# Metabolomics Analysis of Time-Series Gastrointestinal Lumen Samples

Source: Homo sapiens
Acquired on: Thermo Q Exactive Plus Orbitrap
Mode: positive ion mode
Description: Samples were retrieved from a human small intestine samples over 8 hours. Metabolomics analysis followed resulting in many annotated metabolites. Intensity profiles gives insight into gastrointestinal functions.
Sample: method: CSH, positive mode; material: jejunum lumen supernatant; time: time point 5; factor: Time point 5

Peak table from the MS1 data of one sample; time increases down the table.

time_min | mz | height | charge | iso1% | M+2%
5.51 | 520.4382 | 1.5e5 | - | - | -
5.51 | 214.1197 | 1.4e5 | - | - | -
5.51 | 548.4692 | 1.4e5 | 1 | 32 | -
5.51 | 857.4859 | 1.2e5 | - | - | -
5.51 | 401.3752 | 1.1e5 | - | - | -
5.51 | 833.5896 | 1.0e5 | - | - | -
5.51 | 302.1415 | 9.8e4 | - | - | -
5.52 | 280.2645 | 5.6e5 | 1 | 23 | -
5.52 | 200.0745 | 2.8e5 | - | - | -
5.52 | 1568.0393 | 2.6e5 | 1 | 103 | -
5.52 | 350.2552 | 2.2e5 | - | - | -
5.52 | 310.2388 | 1.0e5 | - | - | -
5.52 | 228.1969 | 9.9e4 | - | - | -
5.53 | 338.3430 | 3.2e5 | - | - | -
5.53 | 1547.0606 | 2.3e5 | 1 | 26 | -
5.53 | 196.1810 | 2.0e5 | - | - | -
5.53 | 200.1926 | 1.8e5 | - | - | -
5.53 | 824.6399 | 1.8e5 | - | - | -
5.53 | 158.0353 | 1.4e5 | - | - | -
5.53 | 789.5008 | 1.2e5 | - | - | -
5.53 | 448.3515 | 1.1e5 | - | - | -
5.53 | 275.2785 | 1.0e5 | - | - | -
5.53 | 1502.0940 | 7.4e5 | 1 | 76 | 33
5.53 | 296.2595 | 7.3e5 | - | - | -
5.53 | 838.6568 | 6.8e5 | 1 | 57 | 16
5.53 | 852.6720 | 6.3e5 | 1 | 55 | 22
5.53 | 236.1684 | 4.8e5 | - | - | -
5.53 | 300.1458 | 4.0e5 | - | - | -
5.53 | 1524.0761 | 4.0e5 | 1 | 79 | 35
5.53 | 659.5383 | 3.0e5 | - | - | -
5.53 | 757.5574 | 2.8e5 | - | - | -
5.53 | 241.1744 | 2.5e5 | - | - | -
5.53 | 144.8814 | 2.3e5 | - | - | -
5.53 | 359.3280 | 2.2e5 | - | - | -
5.53 | 192.1403 | 2.0e5 | - | - | -
5.53 | 744.5927 | 1.8e5 | - | - | -
5.53 | 298.2751 | 1.8e5 | - | - | -
5.53 | 1181.7779 | 1.6e5 | 2 | 112 | -
5.53 | 144.8849 | 1.5e5 | - | - | -
5.53 | 294.2439 | 1.4e5 | - | - | -
5.53 | 278.2490 | 1.4e5 | - | - | -
5.53 | 416.3749 | 1.3e5 | - | - | -
5.53 | 1519.1197 | 1.3e5 | 1 | 49 | -
5.53 | 315.2112 | 1.3e5 | - | - | -
5.53 | 327.2909 | 1.3e5 | - | - | -
5.53 | 170.1180 | 1.3e5 | - | - | -
5.53 | 192.1462 | 1.2e5 | - | - | -
5.53 | 291.2441 | 1.1e5 | - | - | -
5.54 | 214.0340 | 6.9e5 | - | - | -
5.54 | 702.6049 | 3.7e5 | - | - | -
5.54 | 716.6210 | 3.4e5 | - | - | -
5.54 | 465.3784 | 2.5e5 | - | - | -
5.54 | 450.3594 | 2.1e5 | - | - | -
5.54 | 615.5003 | 1.4e5 | - | - | -
5.54 | 385.3803 | 1.2e5 | - | - | -
5.54 | 198.1339 | 1.1e5 | - | - | -
5.54 | 167.0346 | 1.0e5 | - | - | -
5.55 | 357.3125 | 1.1e5 | - | - | -
5.56 | 224.2015 | 2.1e5 | - | - | -
5.56 | 180.1601 | 1.8e5 | - | - | -
5.56 | 1511.1301 | 4.4e5 | 1 | 98 | 39
5.56 | 520.4740 | 4.4e5 | 1 | 41 | -
5.57 | 1222.8512 | 6.8e5 | 1 | 79 | 37
5.57 | 1199.7775 | 3.2e5 | 1 | 85 | -
5.57 | 304.1764 | 2.3e5 | - | - | -
5.57 | 653.4568 | 1.8e5 | - | - | -
5.57 | 297.2630 | 1.6e5 | - | - | -
5.57 | 497.3978 | 1.2e5 | - | - | -
5.58 | 214.1488 | 7.3e5 | - | - | -
5.58 | 818.6410 | 4.4e5 | 1 | 55 | -
5.58 | 1555.0922 | 2.2e5 | 1 | 78 | -
5.58 | 760.2262 | 2.1e5 | - | - | -
5.58 | 1534.1144 | 1.9e5 | - | - | -
5.59 | 804.6254 | 7.1e5 | 1 | 42 | 10
5.59 | 1197.8298 | 3.2e5 | - | - | -
5.59 | 1169.3344 | 2.8e5 | - | - | -
5.59 | 761.9713 | 2.8e5 | - | - | -
5.59 | 125.0002 | 1.8e5 | - | - | -
5.59 | 190.3997 | 7.2e5 | - | - | -
5.59 | 198.1775 | 3.0e5 | - | - | -
5.59 | 841.5322 | 2.6e5 | - | - | -
5.59 | 195.6443 | 1.2e5 | - | - | -
5.60 | 214.1092 | 3.1e5 | - | - | -
5.60 | 1151.3693 | 2.1e5 | 2 | 142 | -
5.61 | 760.9714 | 5.6e5 | - | - | -
5.61 | 1542.6490 | 3.5e5 | 1 | 77 | -
5.61 | 816.5642 | 3.5e5 | 2 | 117 | -
5.61 | 1196.3569 | 3.3e5 | 1 | 81 | -
5.61 | 773.0831 | 3.2e5 | - | - | -
5.61 | 919.5496 | 2.7e5 | - | - | -
5.61 | 885.0533 | 2.6e5 | 2 | 71 | -
5.61 | 812.0509 | 2.5e5 | - | - | -
5.61 | 779.5619 | 2.1e5 | - | - | -
5.61 | 1231.3490 | 1.0e5 | - | - | -
5.62 | 135.1020 | 6.9e5 | - | - | -
5.62 | 195.6390 | 2.2e5 | - | - | -
5.62 | 845.5424 | 1.9e5 | - | - | -
5.62 | 159.0272 | 1.5e5 | - | - | -
5.62 | 766.4128 | 2.0e5 | - | - | -
5.62 | 1611.1410 | 1.9e5 | - | - | -
5.62 | 232.1148 | 1.1e5 | - | - | -
5.62 | 847.5480 | 1.0e5 | - | - | -
5.62 | 1610.1360 | 1.0e5 | - | - | -
5.63 | 918.5450 | 5.0e5 | - | - | -
5.63 | 851.0595 | 2.5e5 | - | - | -
5.63 | 884.5514 | 2.4e5 | 1 | 76 | -
5.63 | 180.1026 | 2.1e5 | - | - | -
5.63 | 919.0479 | 1.7e5 | - | - | -
5.63 | 986.5330 | 1.7e5 | - | - | -
5.63 | 1192.3396 | 1.7e5 | 2 | 110 | -
5.63 | 797.0847 | 1.2e5 | - | - | -
5.64 | 840.5289 | 5.4e5 | - | - | -
5.64 | 842.5290 | 2.1e5 | 1 | 45 | -
5.64 | 813.5538 | 1.6e5 | - | - | -
5.65 | 807.5776 | 3.7e5 | 2 | 109 | -
5.65 | 746.5720 | 3.0e5 | 1 | 53 | -
5.65 | 796.5832 | 2.7e5 | - | - | -
5.66 | 867.5474 | 1.8e5 | - | - | -
5.66 | 214.9575 | 1.7e5 | - | - | -
5.66 | 213.2286 | 1.7e5 | - | - | -
5.66 | 848.5583 | 1.4e5 | - | - | -
5.66 | 1569.1670 | 1.3e5 | - | - | -
5.66 | 795.5783 | 3.2e5 | 2 | 111 | -
5.66 | 785.0869 | 1.2e5 | - | - | -
5.68 | 900.5735 | 5.3e5 | 1 | 50 | -
5.68 | 836.6208 | 3.6e5 | 1 | 56 | -
5.68 | 187.0582 | 2.2e5 | - | - | -
5.68 | 637.4828 | 1.4e5 | - | - | -
5.68 | 660.5583 | 1.3e5 | - | - | -
5.68 | 202.6477 | 1.1e5 | - | - | -
5.69 | 435.3232 | 4.6e5 | 1 | 34 | -
5.69 | 563.4690 | 2.4e5 | 1 | 32 | -
5.69 | 304.1800 | 1.9e5 | - | - | -
5.69 | 522.5988 | 1.8e5 | 1 | 32 | -
5.69 | 293.2485 | 1.0e5 | - | - | -
5.69 | 588.5018 | 9.8e4 | - | - | -
5.70 | 198.1774 | 3.2e5 | - | - | -
5.71 | 538.5213 | 5.8e5 | 1 | 40 | -
5.71 | 520.5104 | 2.3e5 | 1 | 42 | -
5.71 | 608.5273 | 1.3e5 | 1 | 41 | -
5.71 | 210.0591 | 1.3e5 | - | - | -
5.72 | 138.1282 | 1.4e5 | - | - | -
5.72 | 297.2631 | 1.1e5 | - | - | -
5.73 | 135.1020 | 5.9e5 | - | - | -
5.73 | 196.1788 | 1.2e5 | - | - | -
5.73 | 158.0352 | 1.2e5 | - | - | -
5.73 | 214.0308 | 5.8e5 | - | - | -
5.73 | 214.1448 | 5.2e5 | - | - | -
5.75 | 214.1094 | 3.3e5 | - | - | -
5.75 | 302.1416 | 1.0e5 | - | - | -
5.76 | 748.5877 | 4.5e5 | 1 | 49 | -
5.76 | 144.1751 | 1.6e5 | - | - | -
5.76 | 797.5947 | 1.3e5 | - | - | -
5.76 | 824.5600 | 2.1e5 | 1 | 54 | -
5.76 | 196.8983 | 1.3e5 | - | - | -
5.76 | 260.1522 | 1.0e5 | - | - | -
5.77 | 214.1494 | 6.6e5 | - | - | -
5.77 | 809.0875 | 2.8e5 | - | - | -
5.77 | 866.5442 | 2.5e5 | - | - | -
5.77 | 196.6474 | 2.4e5 | - | - | -
5.77 | 944.5609 | 2.1e5 | - | - | -
5.77 | 813.6226 | 1.9e5 | - | - | -
5.77 | 196.6531 | 1.5e5 | - | - | -
5.77 | 140.9979 | 1.1e5 | - | - | -
5.78 | 1012.5489 | 1.3e5 | - | - | -
5.79 | 449.3391 | 2.3e5 | 1 | 41 | -
5.79 | 158.0198 | 1.2e5 | - | - | -
5.80 | 745.6244 | 1.5e5 | - | - | -
5.80 | 178.1233 | 1.3e5 | - | - | -
5.80 | 746.6283 | 1.2e5 | - | - | -
5.80 | 196.1204 | 1.1e5 | - | - | -
5.80 | 214.0544 | 9.8e4 | - | - | -
5.80 | 183.1945 | 9.7e4 | - | - | -
5.82 | 228.1056 | 2.8e5 | - | - | -
5.83 | 214.1461 | 6.8e5 | - | - | -
5.83 | 188.0547 | 2.9e5 | - | - | -
5.83 | 465.3785 | 1.6e5 | - | - | -
5.83 | 187.0623 | 3.0e5 | - | - | -
5.83 | 494.4130 | 1.5e5 | - | - | -
5.83 | 158.1909 | 1.2e5 | - | - | -
5.83 | 359.3286 | 1.2e5 | - | - | -
5.84 | 198.1774 | 2.9e5 | - | - | -
5.84 | 200.1927 | 1.6e5 | - | - | -
5.85 | 135.1020 | 6.4e5 | - | - | -
5.85 | 220.0517 | 1.4e5 | - | - | -
5.85 | 214.1233 | 1.2e5 | - | - | -
5.85 | 978.6213 | 1.0e5 | - | - | -
5.86 | 415.2740 | 2.1e5 | - | - | -
5.86 | 318.2417 | 2.0e5 | - | - | -
5.86 | 214.1168 | 1.5e5 | - | - | -
5.86 | 346.8822 | 1.3e5 | - | - | -
5.86 | 748.5458 | 1.3e5 | - | - | -
5.86 | 936.7529 | 1.1e5 | 1 | 87 | -
5.87 | 720.5145 | 7.1e5 | 1 | 49 | 7
5.87 | 429.2417 | 6.9e5 | - | - | -
5.87 | 430.9152 | 4.9e5 | - | - | -
5.87 | 663.4988 | 4.6e5 | 1 | 38 | -
5.87 | 216.9235 | 4.6e5 | - | - | -
5.87 | 547.3476 | 4.3e5 | 1 | 36 | -
5.87 | 675.4559 | 3.4e5 | 1 | 45 | -
5.87 | 603.3143 | 2.5e5 | 1 | 48 | 17
5.87 | 941.7091 | 2.3e5 | 1 | 76 | -
5.87 | 658.5431 | 1.9e5 | 1 | 28 | -
5.87 | 196.1807 | 1.8e5 | - | - | -
5.87 | 218.9206 | 1.7e5 | - | - | -
5.87 | 217.1056 | 1.5e5 | - | - | -
5.87 | 334.2365 | 1.2e5 | - | - | -
5.87 | 422.8835 | 1.1e5 | - | - | -
5.87 | 304.8956 | 1.1e5 | - | - | -
5.87 | 697.4383 | 1.1e5 | - | - | -
5.87 | 420.8865 | 2.9e5 | - | - | -
5.87 | 977.6191 | 1.2e5 | - | - | -
5.87 | 215.1058 | 1.2e5 | - | - | -
5.88 | 214.0713 | 2.9e5 | - | - | -
5.88 | 466.8868 | 1.7e5 | - | - | -
5.88 | 239.2256 | 1.6e5 | - | - | -
5.88 | 158.0353 | 1.3e5 | - | - | -
5.88 | 574.5192 | 1.1e5 | - | - | -
5.89 | 598.8502 | 1.4e5 | - | - | -
5.89 | 498.9029 | 1.1e5 | - | - | -
5.90 | 352.8990 | 2.6e5 | - | - | -
5.90 | 214.1129 | 2.4e5 | - | - | -
5.90 | 424.8982 | 1.7e5 | - | - | -
5.90 | 281.2680 | 1.2e5 | - | - | -
5.90 | 410.8577 | 1.1e5 | - | - | -
5.90 | 969.7394 | 1.1e5 | - | - | -
5.90 | 593.4565 | 3.1e5 | 1 | 34 | -
5.90 | 588.5014 | 2.7e5 | 1 | 39 | -
5.90 | 220.9351 | 2.3e5 | - | - | -
5.90 | 196.1620 | 1.3e5 | - | - | -
5.91 | 288.9231 | 5.0e5 | - | - | -
5.91 | 158.9646 | 2.4e5 | - | - | -
5.91 | 480.3973 | 1.8e5 | - | - | -
5.91 | 804.5498 | 1.4e5 | - | - | -
5.91 | 232.1149 | 1.0e5 | - | - | -
5.92 | 211.1944 | 1.2e5 | - | - | -
5.93 | 532.4415 | 6.5e5 | 1 | 47 | 5
5.93 | 638.6106 | 1.5e5 | 1 | 54 | -
5.93 | 398.8990 | 1.1e5 | - | - | -
5.94 | 560.4731 | 7.1e5 | 1 | 33 | -
5.94 | 537.5373 | 5.5e5 | 1 | 31 | -
5.94 | 834.6015 | 2.9e5 | 1 | 57 | -
5.94 | 559.5194 | 2.8e5 | 1 | 34 | -
5.94 | 602.5198 | 2.5e5 | - | - | -
5.94 | 582.5955 | 2.5e5 | 1 | 31 | -
5.94 | 430.2450 | 2.2e5 | - | - | -
5.94 | 624.6426 | 2.2e5 | 1 | 21 | -
5.94 | 515.4148 | 2.1e5 | - | - | -
5.94 | 616.5340 | 2.1e5 | 1 | 52 | -
5.94 | 553.3705 | 2.0e5 | 1 | 22 | -
5.94 | 638.6580 | 1.5e5 | 1 | 30 | -
5.94 | 721.5626 | 1.5e5 | - | - | -
5.94 | 540.5370 | 1.5e5 | - | - | -
5.94 | 796.5855 | 1.2e5 | - | - | -
5.94 | 562.5194 | 1.1e5 | - | - | -
5.94 | 258.0986 | 1.7e5 | - | - | -
5.94 | 298.2752 | 1.2e5 | - | - | -
5.94 | 258.1507 | 1.2e5 | - | - | -
5.94 | 130.1618 | 1.1e5 | - | - | -
5.94 | 422.3280 | 1.0e5 | - | - | -
5.95 | 225.2100 | 2.5e5 | - | - | -
5.95 | 186.2224 | 1.4e5 | - | - | -
5.95 | 173.0792 | 1.1e5 | - | - | -
5.95 | 902.5894 | 1.0e5 | 1 | 72 | -
5.96 | 294.9400 | 2.3e5 | - | - | -
5.96 | 668.6218 | 1.7e5 | 1 | 46 | -
5.96 | 608.8792 | 1.6e5 | - | - | -
5.96 | 142.1596 | 1.0e5 | - | - | -
5.97 | 472.9038 | 2.8e5 | - | - | -
5.97 | 278.8944 | 1.4e5 | - | - | -
5.97 | 237.0770 | 1.2e5 | - | - | -
5.97 | 297.2913 | 1.5e5 | - | - | -
5.97 | 534.8747 | 1.3e5 | - | - | -
5.97 | 414.8700 | 1.1e5 | - | - | -
5.97 | 196.1184 | 9.8e4 | - | - | -
5.98 | 214.0310 | 6.1e5 | 1 | 8 | -
5.98 | 252.0467 | 1.5e5 | - | - | -
5.98 | 180.1026 | 1.4e5 | - | - | -
5.99 | 320.2572 | 3.3e5 | - | - | -
5.99 | 803.5466 | 3.1e5 | - | - | -
5.99 | 356.9106 | 2.7e5 | - | - | -
5.99 | 540.8913 | 2.6e5 | - | - | -
5.99 | 214.1131 | 1.8e5 | - | - | -
5.99 | 336.2522 | 1.8e5 | - | - | -
5.99 | 678.5696 | 1.7e5 | - | - | -
5.99 | 128.9539 | 1.0e5 | - | - | -
6.00 | 639.4984 | 5.9e5 | 1 | 38 | -
6.00 | 613.4829 | 5.3e5 | 1 | 36 | -
6.00 | 362.9275 | 5.3e5 | - | - | -
6.00 | 214.0644 | 9.7e4 | - | - | -
6.00 | 608.5267 | 2.5e5 | - | - | -
6.00 | 488.8744 | 2.1e5 | - | - | -
6.00 | 196.2206 | 1.1e5 | - | - | -
6.01 | 1075.7174 | 4.0e5 | 1 | 73 | -
6.01 | 196.1810 | 1.8e5 | - | - | -
6.01 | 662.5746 | 9.7e4 | - | - | -
6.02 | 214.1484 | 7.0e5 | - | - | -
6.02 | 575.5226 | 5.5e5 | - | - | -
6.02 | 688.4480 | 2.1e5 | - | - | -
6.02 | 696.5035 | 1.7e5 | - | - | -
6.02 | 197.1683 | 1.4e5 | - | - | -
6.03 | 1363.8597 | 3.2e5 | 1 | 44 | -
6.04 | 743.3958 | 1.9e5 | - | - | -
6.04 | 663.1558 | 3.6e5 | - | - | -
6.04 | 723.5108 | 1.6e5 | - | - | -
6.04 | 1356.9467 | 1.5e5 | - | - | -
6.05 | 177.1251 | 6.7e5 | - | - | -
6.05 | 187.8876 | 6.3e5 | - | - | -
6.05 | 177.1300 | 4.5e5 | - | - | -
6.05 | 187.8928 | 4.3e5 | - | - | -
6.05 | 191.3967 | 4.3e5 | - | - | -
6.05 | 792.6096 | 4.1e5 | 1 | 39 | -
6.05 | 177.3762 | 3.7e5 | - | - | -
6.05 | 168.0575 | 3.4e5 | - | - | -
6.05 | 1398.9920 | 3.2e5 | - | - | -
6.05 | 166.3628 | 2.2e5 | - | - | -
6.05 | 166.3664 | 1.6e5 | - | - | -
6.05 | 653.6575 | 1.6e5 | - | - | -
6.05 | 188.1389 | 1.5e5 | - | - | -
6.05 | 191.6427 | 1.4e5 | - | - | -
6.05 | 149.7626 | 1.3e5 | - | - | -
6.06 | 191.1461 | 7.4e5 | - | - | -
6.06 | 166.1162 | 7.3e5 | - | - | -
6.06 | 191.3914 | 7.0e5 | - | - | -
6.06 | 233.0370 | 6.7e5 | - | - | -
6.06 | 149.3232 | 6.0e5 | - | - | -
6.06 | 170.3683 | 5.9e5 | - | - | -
6.06 | 153.0704 | 5.4e5 | - | - | -
6.06 | 149.2117 | 5.3e5 | - | - | -
6.06 | 1399.9979 | 5.1e5 | - | - | -
6.06 | 170.3727 | 3.4e5 | - | - | -
6.06 | 860.6346 | 1.9e5 | - | - | -
6.06 | 648.4311 | 1.9e5 | - | - | -
6.06 | 664.7791 | 1.9e5 | - | - | -
6.06 | 149.4349 | 1.7e5 | - | - | -
6.06 | 764.9690 | 1.7e5 | - | - | -
6.06 | 335.7270 | 1.5e5 | - | - | -
6.06 | 152.4380 | 1.4e5 | - | - | -
6.06 | 152.3265 | 1.4e5 | - | - | -
6.06 | 149.8741 | 1.4e5 | - | - | -
6.06 | 216.0800 | 2.1e5 | - | - | -
6.06 | 752.5275 | 1.7e5 | - | - | -
6.07 | 304.1798 | 5.4e5 | - | - | -
6.07 | 214.1060 | 4.8e5 | - | - | -
6.07 | 821.4137 | 3.9e5 | - | - | -
6.08 | 214.0308 | 6.6e5 | - | - | -
6.08 | 1238.9735 | 3.9e5 | - | - | -
6.09 | 177.3803 | 1.4e5 | - | - | -
6.11 | 1075.7167 | 4.7e5 | 1 | 75 | -
6.11 | 214.1439 | 3.9e5 | - | - | -
6.11 | 1364.8626 | 2.5e5 | - | - | -
6.11 | 159.0272 | 1.5e5 | - | - | -
6.12 | 898.5216 | 1.8e5 | - | - | -
6.12 | 639.4984 | 1.8e5 | - | - | -
6.12 | 214.1163 | 1.3e5 | - | - | -
6.12 | 164.9306 | 1.0e5 | - | - | -
6.14 | 354.8956 | 1.1e5 | - | - | -
6.14 | 198.1774 | 2.5e5 | - | - | -
6.14 | 278.8944 | 1.7e5 | - | - | -
6.14 | 556.8627 | 1.0e5 | - | - | -
6.15 | 410.8577 | 1.3e5 | - | - | -
6.16 | 520.4743 | 2.5e5 | - | - | -
6.16 | 488.8742 | 2.3e5 | - | - | -
6.16 | 608.8789 | 1.9e5 | - | - | -
6.16 | 541.4038 | 1.5e5 | - | - | -
6.16 | 414.8695 | 1.2e5 | - | - | -
6.16 | 760.6432 | 1.1e5 | - | - | -
6.16 | 524.8451 | 9.7e4 | - | - | -
6.17 | 196.2192 | 1.1e5 | - | - | -
6.17 | 595.4717 | 1.1e5 | - | - | -
6.17 | 548.5063 | 1.1e5 | - | - | -
6.18 | 196.1788 | 1.4e5 | - | - | -
6.18 | 170.0276 | 1.2e5 | - | - | -
6.18 | 198.9574 | 1.0e5 | - | - | -
6.18 | 540.8915 | 2.9e5 | - | - | -
6.18 | 759.6402 | 2.3e5 | - | - | -
6.18 | 598.8504 | 1.5e5 | - | - | -
6.18 | 198.1965 | 1.3e5 | - | - | -
6.19 | 762.6032 | 2.6e5 | 1 | 54 | -
6.19 | 214.0678 | 2.0e5 | - | - | -
6.19 | 466.8868 | 1.8e5 | - | - | -
6.19 | 804.5498 | 1.7e5 | - | - | -
6.19 | 217.1056 | 1.6e5 | - | - | -
6.19 | 634.5431 | 1.6e5 | 1 | 62 | -
6.19 | 252.0467 | 1.4e5 | - | - | -
6.19 | 214.1191 | 1.3e5 | - | - | -
6.20 | 218.9206 | 1.9e5 | - | - | -
6.20 | 456.8580 | 9.8e4 | - | - | -
6.21 | 158.0198 | 1.1e5 | - | - | -
6.21 | 214.1448 | 5.8e5 | - | - | -
6.21 | 214.1130 | 1.5e5 | - | - | -
6.21 | 214.0644 | 1.3e5 | - | - | -
6.22 | 602.8623 | 1.0e5 | - | - | -
6.22 | 232.1150 | 1.0e5 | - | - | -
6.24 | 196.1807 | 1.8e5 | - | - | -
6.24 | 534.8745 | 1.6e5 | - | - | -
6.24 | 198.1968 | 1.3e5 | - | - | -
6.24 | 158.0351 | 1.3e5 | - | - | -
6.24 | 131.1629 | 7.3e5 | - | - | -
6.24 | 530.8626 | 1.2e5 | - | - | -
